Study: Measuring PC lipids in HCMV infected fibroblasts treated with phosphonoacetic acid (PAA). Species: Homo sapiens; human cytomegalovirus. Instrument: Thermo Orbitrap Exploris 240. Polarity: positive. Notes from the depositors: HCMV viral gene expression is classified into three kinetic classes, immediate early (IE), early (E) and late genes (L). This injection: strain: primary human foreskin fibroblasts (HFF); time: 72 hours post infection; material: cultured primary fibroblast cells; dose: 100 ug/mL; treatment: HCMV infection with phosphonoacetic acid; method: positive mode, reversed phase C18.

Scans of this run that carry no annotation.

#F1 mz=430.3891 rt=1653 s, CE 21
[60.0808, 87]
[64.9774, 18]
[98.9840, 12]
[158.9641, 100]
[360.0291, 7]
[430.3896, 30]

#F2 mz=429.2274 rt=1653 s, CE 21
[64.9139, 79]
[152.9362, 100]
[177.0794, 86]
[281.2769, 78]
[310.0977, 91]

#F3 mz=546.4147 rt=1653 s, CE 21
[108.8839, 17]
[110.0877, 15]
[120.8839, 16]
[150.8341, 18]
[156.1383, 100]
[320.3286, 17]
[324.8395, 15]

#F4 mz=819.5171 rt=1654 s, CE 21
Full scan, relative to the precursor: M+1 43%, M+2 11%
[98.9066, 31]
[101.9774, 33]
[188.1366, 32]
[210.8354, 35]
[215.9005, 36]
[319.2019, 32]
[343.2632, 37]
[413.2662, 100]
[472.7281, 35]
[496.5864, 37]
[540.6309, 33]
[625.1295, 39]
[629.6299, 35]

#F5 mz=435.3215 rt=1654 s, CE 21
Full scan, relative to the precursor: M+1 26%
[50.9561, 51]
[177.0113, 59]
[405.1836, 56]
[435.3250, 100]

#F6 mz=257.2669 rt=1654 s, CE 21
[151.9476, 1]
[162.0509, 1]
[194.0094, 1]
[195.0118, 2]
[196.0052, 1]
[257.2668, 100]

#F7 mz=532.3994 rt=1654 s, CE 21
[86.9923, 10]
[130.0058, 11]
[142.1226, 100]
[153.9293, 11]
[276.1051, 13]
[282.7097, 13]
[379.1380, 14]
[413.2657, 16]
[445.3401, 11]

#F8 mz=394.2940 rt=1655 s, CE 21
[149.0234, 46]
[150.0268, 38]
[151.0286, 30]
[152.0311, 17]
[169.0392, 13]
[170.0454, 10]
[209.1173, 24]
[209.1721, 10]
[337.6699, 11]
[372.9220, 10]
[373.6788, 10]
[394.2975, 100]

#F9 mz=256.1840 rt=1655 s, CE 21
[194.0092, 7]
[203.0851, 2]
[256.1841, 100]

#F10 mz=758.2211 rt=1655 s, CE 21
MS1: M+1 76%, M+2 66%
[80.0112, 2]
[149.0450, 7]
[184.0731, 7]
[221.0844, 5]
[225.0432, 5]
[239.0940, 5]
[281.0514, 15]
[285.7785, 2]
[286.6898, 2]
[295.1049, 3]
[299.0616, 27]
[341.0180, 5]
[344.9763, 3]
[355.0697, 13]
[359.0286, 11]
[415.0365, 12]
[429.0889, 11]
[498.2564, 2]
[503.1075, 11]
[637.2496, 3]
[758.2216, 100]

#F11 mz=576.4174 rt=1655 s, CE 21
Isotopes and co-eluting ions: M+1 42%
[65.9257, 3]
[81.0819, 3]
[88.1120, 100]
[89.1155, 19]
[107.9668, 4]
[165.8643, 4]
[190.1949, 5]
[350.9225, 5]
[355.0704, 4]
[448.9776, 4]
[497.0639, 4]
[522.0019, 4]

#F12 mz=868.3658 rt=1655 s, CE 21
[181.8104, 22]
[203.0853, 100]
[232.2802, 21]
[256.7462, 22]
[268.9626, 20]
[366.9187, 22]
[563.1978, 25]
[694.4428, 23]
[731.8153, 21]

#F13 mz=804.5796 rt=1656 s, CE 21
[301.1407, 5]
[413.2660, 95]
[414.2694, 100]

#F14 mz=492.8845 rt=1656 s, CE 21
[85.1012, 4]
[102.1277, 100]
[103.1311, 4]

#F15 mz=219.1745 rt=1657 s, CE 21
[79.9202, 2]
[153.8559, 2]
[163.1661, 2]
[177.0915, 3]
[210.7660, 2]
[219.1742, 100]

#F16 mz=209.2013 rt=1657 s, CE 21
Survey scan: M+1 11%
[149.0233, 8]
[167.0340, 1]
[209.2011, 100]

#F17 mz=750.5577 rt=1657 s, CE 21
[88.1120, 100]
[108.1321, 9]
[158.9633, 13]
[203.0852, 42]
[355.2165, 8]
[413.2663, 34]
[724.4770, 8]
[750.5566, 58]

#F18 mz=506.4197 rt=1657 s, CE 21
[88.1121, 63]
[102.1277, 100]
[106.0767, 29]
[113.9679, 34]
[116.1070, 54]
[148.1905, 35]
[203.9819, 35]
[264.1825, 35]
[324.2306, 34]
[326.8601, 36]
[485.7088, 34]
[486.2430, 39]

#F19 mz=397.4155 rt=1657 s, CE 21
[92.1206, 100]
[104.9363, 96]
[248.7880, 80]
[291.1546, 86]
[294.8109, 76]

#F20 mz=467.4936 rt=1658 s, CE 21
[67.0133, 62]
[74.0964, 83]
[80.9480, 56]
[85.8716, 49]
[102.1276, 100]
[103.0273, 51]
[339.9615, 80]
[376.7825, 60]

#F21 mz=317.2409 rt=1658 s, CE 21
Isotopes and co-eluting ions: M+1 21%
[65.0935, 34]
[66.0697, 32]
[102.1277, 100]
[150.8123, 38]
[206.0328, 34]
[261.8157, 37]
[302.0981, 36]

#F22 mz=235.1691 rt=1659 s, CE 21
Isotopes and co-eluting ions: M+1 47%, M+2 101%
[179.1064, 3]
[183.9814, 1]
[210.0241, 1]
[235.1692, 100]

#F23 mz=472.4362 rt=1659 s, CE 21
[102.1278, 100]
[143.1048, 42]
[211.7785, 37]
[251.0771, 34]
[252.8548, 36]
[263.9587, 33]
[318.6825, 30]
[367.0734, 36]
[444.3443, 35]
[472.4368, 36]

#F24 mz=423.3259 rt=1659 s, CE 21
[101.8990, 3]
[102.0573, 3]
[271.1270, 3]
[329.2485, 5]
[357.0167, 3]
[363.7881, 5]
[423.3254, 100]

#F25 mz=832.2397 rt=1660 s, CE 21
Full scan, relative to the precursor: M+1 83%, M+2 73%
[89.0646, 5]
[104.9629, 6]
[149.0452, 9]
[213.8757, 5]
[221.0845, 13]
[239.0952, 7]
[281.0526, 7]
[299.0616, 14]
[355.0692, 58]
[367.4495, 5]
[395.0070, 5]
[413.2648, 8]
[415.0357, 13]
[439.1279, 6]
[441.2991, 7]
[625.1364, 6]
[789.6278, 6]
[832.2399, 100]

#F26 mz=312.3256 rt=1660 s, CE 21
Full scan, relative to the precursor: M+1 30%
[56.1132, 3]
[60.6584, 3]
[62.4853, 3]
[96.8333, 3]
[240.6350, 2]
[312.3260, 100]

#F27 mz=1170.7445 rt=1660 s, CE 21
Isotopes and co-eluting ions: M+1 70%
[179.2036, 7]
[237.1122, 48]
[293.1749, 43]
[528.1371, 9]
[985.5356, 13]
[1153.7157, 16]
[1158.8593, 8]
[1170.7418, 100]

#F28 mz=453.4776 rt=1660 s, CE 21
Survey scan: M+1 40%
[51.0654, 52]
[60.0807, 100]
[112.8507, 55]
[236.0236, 58]

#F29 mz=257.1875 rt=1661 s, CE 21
[87.9326, 2]
[88.0759, 3]
[119.8865, 2]
[151.0963, 2]
[195.0124, 4]
[196.0049, 2]
[205.7810, 2]
[240.9289, 2]
[257.1876, 100]

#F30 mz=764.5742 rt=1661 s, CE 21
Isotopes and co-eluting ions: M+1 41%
[102.1277, 100]
[120.9967, 6]
[158.9640, 8]
[160.9642, 5]
[367.8461, 6]
[764.5754, 34]

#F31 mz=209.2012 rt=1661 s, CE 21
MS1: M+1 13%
[71.7870, 98]
[74.2727, 84]
[85.9984, 83]
[88.2200, 86]
[92.4388, 84]
[185.9949, 100]

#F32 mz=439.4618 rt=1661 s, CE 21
[58.0499, 60]
[61.8993, 62]
[117.0997, 68]
[175.8249, 70]
[366.3735, 100]

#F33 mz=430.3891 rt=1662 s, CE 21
[60.0808, 14]
[60.9585, 5]
[64.9775, 12]
[73.0469, 6]
[77.9744, 5]
[96.8614, 5]
[98.9843, 8]
[134.1710, 5]
[158.9640, 100]
[261.9084, 6]
[311.2954, 10]
[376.2247, 5]
[414.0167, 5]
[428.7555, 6]
[430.3872, 9]

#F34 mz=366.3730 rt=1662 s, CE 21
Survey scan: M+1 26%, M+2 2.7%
[284.2947, 8]
[366.3727, 100]

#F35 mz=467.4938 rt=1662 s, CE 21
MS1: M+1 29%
[258.7510, 74]
[267.0822, 81]
[336.3748, 96]
[367.3766, 100]

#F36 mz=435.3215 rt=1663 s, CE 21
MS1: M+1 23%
[56.8990, 87]
[140.9208, 83]
[228.7927, 72]
[252.3159, 100]
[283.9671, 73]
[418.3675, 88]

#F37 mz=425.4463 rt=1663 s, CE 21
[64.9775, 9]
[75.0215, 8]
[90.9766, 8]
[158.9642, 100]
[285.9566, 9]
[288.9226, 13]
[313.0907, 8]
[366.3736, 17]
[394.4727, 10]

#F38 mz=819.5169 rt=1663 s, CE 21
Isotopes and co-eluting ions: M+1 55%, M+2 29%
[159.0842, 91]
[211.0548, 99]
[322.1071, 100]
[377.0384, 95]
[411.8853, 97]
[472.4502, 93]
[613.9054, 97]
[712.5309, 95]

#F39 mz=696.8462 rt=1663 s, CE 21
[86.0860, 26]
[94.0126, 25]
[126.8782, 22]
[158.9641, 100]
[246.1590, 27]
[298.1949, 24]
[424.8962, 39]
[560.8723, 52]
[575.8532, 25]
[623.0505, 25]
[696.8516, 41]

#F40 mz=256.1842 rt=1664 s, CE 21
[88.0757, 1]
[194.0093, 8]
[256.1841, 100]

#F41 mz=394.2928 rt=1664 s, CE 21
[149.0232, 100]
[150.0267, 58]
[200.1388, 53]
[202.0897, 81]

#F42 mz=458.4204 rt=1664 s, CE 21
[88.1122, 81]
[128.9388, 73]
[133.1657, 100]
[404.0820, 79]

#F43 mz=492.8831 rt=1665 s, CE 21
[85.1013, 5]
[102.1276, 100]
[103.1312, 5]

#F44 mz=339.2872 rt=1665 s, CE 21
[138.1511, 3]
[256.2645, 5]
[257.2672, 5]
[322.3183, 3]
[339.2880, 100]

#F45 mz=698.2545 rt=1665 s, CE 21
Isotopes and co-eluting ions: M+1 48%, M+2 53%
[111.0144, 17]
[203.0850, 92]
[209.1365, 21]
[221.0847, 43]
[225.0444, 21]
[239.0950, 36]
[295.1034, 44]
[295.9662, 17]
[346.6784, 22]
[369.1219, 25]
[437.2481, 16]
[560.0842, 21]
[698.2525, 100]

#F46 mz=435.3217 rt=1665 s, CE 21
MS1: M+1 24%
[61.9367, 41]
[111.9025, 34]
[113.9957, 35]
[114.9687, 34]
[119.1217, 34]
[139.0235, 38]
[158.9410, 39]
[164.9206, 100]
[177.0500, 39]
[184.9235, 37]
[254.1818, 38]
[391.2840, 57]

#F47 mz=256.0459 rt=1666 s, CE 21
[88.0757, 11]
[194.0093, 58]
[256.0460, 100]

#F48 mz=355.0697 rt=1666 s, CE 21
[67.9309, 8]
[73.0469, 26]
[82.9452, 9]
[174.1135, 8]
[285.0098, 15]
[355.0704, 100]

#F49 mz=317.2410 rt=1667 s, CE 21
[93.0562, 25]
[102.1279, 100]
[154.0337, 23]
[158.8561, 26]

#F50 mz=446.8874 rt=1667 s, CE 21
[123.9078, 52]
[149.0231, 69]
[174.9383, 100]
[366.3478, 47]

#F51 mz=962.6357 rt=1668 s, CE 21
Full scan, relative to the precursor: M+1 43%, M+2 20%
[130.0900, 2]
[153.8933, 2]
[219.1743, 8]
[259.1691, 3]
[269.0007, 3]
[401.3040, 3]
[418.9415, 3]
[424.1937, 2]
[443.1694, 45]
[499.2312, 12]
[555.2940, 11]
[563.2268, 12]
[591.2202, 17]
[609.2326, 37]
[611.3549, 2]
[624.2625, 3]
[637.4153, 2]
[665.2952, 8]
[667.4222, 3]
[703.3495, 2]
[721.3564, 4]
[962.6345, 100]

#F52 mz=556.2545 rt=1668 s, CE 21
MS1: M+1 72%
[78.8905, 16]
[103.1242, 16]
[106.9666, 15]
[133.1680, 13]
[149.0233, 44]
[167.9937, 32]
[278.1031, 30]
[378.8158, 16]
[411.8445, 15]
[556.2538, 100]

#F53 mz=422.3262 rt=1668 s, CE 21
[58.8886, 43]
[74.9217, 37]
[149.0231, 100]
[241.1539, 41]
[244.0444, 45]
[317.0731, 42]

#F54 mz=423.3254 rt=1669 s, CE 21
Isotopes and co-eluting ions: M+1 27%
[78.0158, 2]
[86.9006, 2]
[90.0422, 2]
[163.8878, 2]
[171.1844, 2]
[423.3257, 100]

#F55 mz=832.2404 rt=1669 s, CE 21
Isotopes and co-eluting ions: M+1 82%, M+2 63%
[99.8720, 5]
[110.8453, 5]
[130.0931, 5]
[149.0453, 9]
[150.1858, 5]
[154.9189, 5]
[158.9644, 11]
[182.1826, 5]
[221.0847, 12]
[225.0434, 6]
[246.1491, 6]
[275.9725, 4]
[281.0502, 6]
[299.0619, 19]
[355.0701, 48]
[359.0283, 9]
[413.2681, 9]
[415.0360, 7]
[441.2947, 5]
[560.9653, 6]
[696.8436, 8]
[832.2402, 100]

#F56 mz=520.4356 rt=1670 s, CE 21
[102.1278, 100]
[133.0857, 33]
[145.9755, 29]
[237.2597, 32]
[330.2878, 29]
[443.9991, 33]
[481.4651, 28]

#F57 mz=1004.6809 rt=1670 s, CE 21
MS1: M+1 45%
[141.0328, 11]
[206.2430, 10]
[248.3028, 9]
[573.5803, 9]
[1004.6813, 100]

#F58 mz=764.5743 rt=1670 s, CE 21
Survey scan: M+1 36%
[99.0231, 12]
[102.1277, 100]
[153.1437, 11]
[158.9641, 18]
[488.1691, 14]
[492.8840, 12]
[628.8598, 23]
[726.5755, 11]
[764.5732, 38]

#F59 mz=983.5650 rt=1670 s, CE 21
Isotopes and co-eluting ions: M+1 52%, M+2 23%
[303.8512, 100]
[363.3982, 79]
[441.2230, 93]
[478.7564, 84]
[527.9432, 99]
[730.3641, 83]

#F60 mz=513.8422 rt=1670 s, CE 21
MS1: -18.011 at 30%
[61.7884, 79]
[65.1851, 86]
[71.6965, 87]
[77.6074, 100]
[80.8002, 95]
[81.4442, 85]
[93.6519, 89]
[101.5940, 79]
[114.9664, 77]
[134.4283, 95]
[147.4266, 96]
[159.0645, 86]
[165.9026, 94]
[171.6923, 80]
[192.6019, 81]
[235.6609, 93]

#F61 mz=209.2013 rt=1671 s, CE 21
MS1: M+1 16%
[52.9407, 1]
[149.0233, 6]
[150.0269, 1]
[167.0337, 1]
[203.0860, 2]
[209.2013, 100]

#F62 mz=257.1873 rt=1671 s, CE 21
[53.9754, 2]
[122.0508, 3]
[143.8523, 3]
[162.0562, 3]
[195.0122, 7]
[257.1877, 100]

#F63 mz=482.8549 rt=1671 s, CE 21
[80.9478, 100]
[89.0596, 67]
[117.9029, 69]
[126.0221, 63]
[133.0861, 70]
[164.0007, 65]
[261.1181, 61]
[346.8777, 68]
[350.3249, 79]
